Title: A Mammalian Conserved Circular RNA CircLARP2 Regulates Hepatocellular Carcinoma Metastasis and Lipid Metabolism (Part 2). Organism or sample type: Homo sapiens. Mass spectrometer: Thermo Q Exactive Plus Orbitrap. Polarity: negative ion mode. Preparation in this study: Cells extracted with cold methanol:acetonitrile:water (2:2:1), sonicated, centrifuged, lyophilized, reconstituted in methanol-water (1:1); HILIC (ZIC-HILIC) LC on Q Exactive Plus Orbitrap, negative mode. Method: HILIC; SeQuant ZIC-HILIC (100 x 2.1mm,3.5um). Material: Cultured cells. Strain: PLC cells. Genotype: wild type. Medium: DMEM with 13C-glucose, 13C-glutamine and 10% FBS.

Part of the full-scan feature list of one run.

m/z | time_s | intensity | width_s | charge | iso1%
172.868 | 832 | 1.8e5 | 3 | - | -
150.948 | 832 | 1.8e5 | 10 | - | -
129.976 | 832 | 6.4e5 | 4 | - | -
166.924 | 832 | 4.7e5 | 7 | - | -
232.915 | 832 | 3.5e5 | 6 | - | -
102.957 | 832 | 3.0e5 | 5 | - | -
238.932 | 832 | 2.7e5 | 4 | - | -
209.919 | 832 | 2.0e5 | 5 | - | -
266.032 | 832 | 1.9e5 | 3 | - | -
160.842 | 832 | 9.7e5 | 2 | - | -
119.947 | 832 | 3.3e5 | 3 | - | -
164.836 | 832 | 2.7e5 | 3 | - | -
300.902 | 832 | 2.6e5 | 5 | - | -
368.889 | 832 | 2.4e5 | 5 | - | -
170.871 | 832 | 2.3e5 | 4 | - | -
162.839 | 833 | 1.0e6 | 2 | - | -
231.931 | 833 | 9.7e5 | 18 | - | -
219.845 | 833 | 5.5e5 | 2 | - | -
155.874 | 833 | 5.5e5 | 3 | - | -
171.831 | 833 | 5.3e5 | 6 | - | -
118.927 | 833 | 2.5e5 | 4 | - | -
299.919 | 833 | 2.5e5 | 8 | - | -
157.872 | 833 | 2.5e5 | 4 | - | -
257.819 | 833 | 2.2e5 | 2 | - | -
255.822 | 833 | 1.9e5 | 2 | - | -
187.942 | 833 | 6.6e5 | 22 | - | -
169.834 | 833 | 9.0e5 | 6 | - | -
167.837 | 833 | 7.8e5 | 7 | - | -
119.907 | 833 | 5.5e5 | 6 | - | -
215.922 | 833 | 4.3e5 | 3 | - | -
243.953 | 833 | 1.9e5 | 3 | - | -
118.900 | 833 | 3.3e5 | 4 | - | -
522.284 | 833 | 3.1e5 | 8 | 1 | 39
185.911 | 833 | 3.1e5 | 4 | - | -
121.904 | 833 | 1.8e5 | 4 | - | -
136.892 | 834 | 8.2e5 | 5 | - | -
201.859 | 834 | 8.0e5 | 2 | - | -
312.909 | 834 | 4.3e5 | 2 | 1 | 22
159.975 | 834 | 3.8e5 | 3 | - | -
183.856 | 834 | 3.7e5 | 3 | - | -
160.935 | 834 | 3.3e5 | 7 | - | -
328.890 | 834 | 2.5e5 | 3 | - | -
132.923 | 834 | 2.3e5 | 3 | - | -
227.795 | 834 | 2.1e5 | 4 | - | -
101.924 | 834 | 1.7e5 | 4 | - | -
228.010 | 834 | 8.8e5 | 3 | 2 | 19
222.841 | 834 | 8.6e5 | 2 | - | -
216.853 | 834 | 7.1e5 | 3 | - | -
284.877 | 834 | 6.7e5 | 2 | 1 | 22
100.926 | 834 | 6.1e5 | 4 | - | -
260.902 | 834 | 5.9e5 | 3 | - | -
118.927 | 834 | 5.6e5 | 2 | - | -
200.852 | 834 | 4.2e5 | 2 | - | -
173.926 | 834 | 3.8e5 | 11 | - | -
270.862 | 834 | 3.4e5 | 2 | - | -
225.798 | 834 | 3.2e5 | 4 | - | -
230.869 | 834 | 3.2e5 | 2 | - | -
258.901 | 834 | 3.0e5 | 4 | - | -
377.070 | 834 | 2.8e5 | 3 | - | -
246.886 | 834 | 2.7e5 | 3 | - | -
479.009 | 834 | 2.2e5 | 3 | - | -
174.864 | 834 | 1.9e5 | 4 | - | -
223.841 | 834 | 1.9e5 | 3 | - | -
525.293 | 834 | 1.9e5 | 9 | - | -
202.857 | 834 | 1.7e5 | 3 | - | -
248.902 | 834 | 1.7e5 | 4 | - | -
114.934 | 834 | 9.7e5 | 5 | - | -
198.832 | 834 | 7.3e5 | 3 | - | -
200.830 | 834 | 4.9e5 | 3 | - | -
198.931 | 834 | 4.5e5 | 5 | - | -
198.864 | 834 | 3.7e5 | 2 | - | -
135.895 | 834 | 3.6e5 | 5 | - | -
206.824 | 834 | 2.3e5 | 9 | - | -
214.874 | 834 | 2.1e5 | 2 | - | -
232.059 | 834 | 3.8e5 | 3 | - | -
268.868 | 834 | 2.9e5 | 4 | - | -
231.051 | 834 | 2.2e5 | 3 | - | -
228.842 | 834 | 2.0e5 | 2 | - | -
179.038 | 835 | 8.4e5 | 6 | 1 | 8
164.998 | 835 | 6.3e5 | 6 | - | -
129.936 | 835 | 5.6e5 | 11 | - | -
287.612 | 835 | 4.5e5 | 3 | 2 | 27
247.072 | 835 | 2.7e5 | 2 | - | -
150.889 | 835 | 2.3e5 | 4 | - | -
524.300 | 835 | 2.1e5 | 7 | - | -
145.924 | 835 | 1.9e5 | 6 | - | -
213.819 | 835 | 1.9e5 | 3 | - | -
197.856 | 835 | 1.8e5 | 3 | - | -
254.072 | 835 | 1.7e5 | 3 | - | -
221.025 | 835 | 2.9e5 | 6 | - | -
225.060 | 835 | 2.4e5 | 3 | - | -
137.999 | 835 | 6.2e5 | 4 | - | -
232.764 | 835 | 5.9e5 | 6 | - | -
298.988 | 835 | 4.3e5 | 4 | - | -
277.006 | 835 | 2.8e5 | 4 | - | -
272.071 | 835 | 1.9e5 | 3 | - | -
239.075 | 836 | 6.1e5 | 4 | 2 | 23
108.935 | 836 | 3.5e5 | 6 | - | -
230.766 | 836 | 3.3e5 | 6 | - | -
242.976 | 836 | 2.2e5 | 7 | - | -
